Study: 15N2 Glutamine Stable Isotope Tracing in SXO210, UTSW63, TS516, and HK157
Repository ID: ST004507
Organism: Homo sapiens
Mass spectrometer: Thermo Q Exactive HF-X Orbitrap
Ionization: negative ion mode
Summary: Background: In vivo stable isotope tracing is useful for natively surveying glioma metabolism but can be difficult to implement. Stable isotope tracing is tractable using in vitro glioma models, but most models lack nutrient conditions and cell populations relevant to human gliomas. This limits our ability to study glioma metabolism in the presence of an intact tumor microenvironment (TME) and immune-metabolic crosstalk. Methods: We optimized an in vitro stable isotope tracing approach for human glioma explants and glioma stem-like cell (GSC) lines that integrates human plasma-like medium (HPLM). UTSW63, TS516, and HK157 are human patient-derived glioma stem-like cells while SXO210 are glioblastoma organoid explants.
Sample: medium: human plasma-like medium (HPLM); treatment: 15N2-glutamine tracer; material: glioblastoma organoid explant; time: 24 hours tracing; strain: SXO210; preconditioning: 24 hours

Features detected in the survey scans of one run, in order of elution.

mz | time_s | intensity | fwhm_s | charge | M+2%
469.035 | 349 | 4.5e4 | 9 | - | -
236.861 | 349 | 4.2e4 | 61 | - | -
478.161 | 349 | 3.9e4 | 7 | - | -
136.863 | 350 | 4.8e4 | 28 | - | -
330.069 | 350 | 4.5e4 | 12 | - | -
215.065 | 351 | 5.6e4 | 20 | - | -
123.020 | 351 | 5.1e4 | 29 | - | -
447.053 | 351 | 4.2e4 | 10 | - | -
156.030 | 351 | 3.9e4 | 34 | - | -
218.103 | 352 | 7.0e5 | 9 | 1 | -
140.986 | 352 | 1.0e5 | 9 | - | -
352.051 | 353 | 7.7e4 | 8 | - | -
548.016 | 354 | 3.8e4 | 42 | - | -
195.855 | 356 | 4.3e5 | 10 | - | -
141.012 | 356 | 7.7e4 | 14 | - | -
123.989 | 356 | 4.5e4 | 14 | - | -
197.852 | 357 | 5.2e5 | 12 | 1 | 30
201.848 | 357 | 8.5e4 | 13 | - | -
222.874 | 357 | 8.1e4 | 8 | - | -
305.922 | 357 | 7.6e4 | 10 | - | -
124.004 | 357 | 6.4e4 | 5 | - | -
229.144 | 357 | 5.0e4 | 9 | - | -
145.971 | 357 | 4.9e4 | 16 | - | -
140.986 | 358 | 1.4e5 | 3 | - | -
224.871 | 358 | 5.7e4 | 7 | - | -
141.030 | 358 | 4.7e4 | 17 | - | -
223.919 | 358 | 4.4e4 | 10 | - | -
363.906 | 358 | 4.3e4 | 14 | - | -
268.904 | 358 | 3.8e4 | 6 | - | -
162.940 | 359 | 5.1e5 | 13 | - | -
265.929 | 359 | 9.7e4 | 13 | - | -
249.956 | 359 | 6.0e4 | 13 | - | -
251.032 | 359 | 5.1e4 | 14 | - | -
121.944 | 359 | 5.0e4 | 21 | - | -
124.984 | 359 | 4.3e4 | 12 | - | -
164.938 | 359 | 4.3e4 | 12 | - | -
183.984 | 359 | 4.1e4 | 13 | - | -
146.999 | 360 | 1.1e5 | 13 | - | -
147.963 | 360 | 7.3e4 | 10 | - | -
347.933 | 360 | 7.0e4 | 15 | - | -
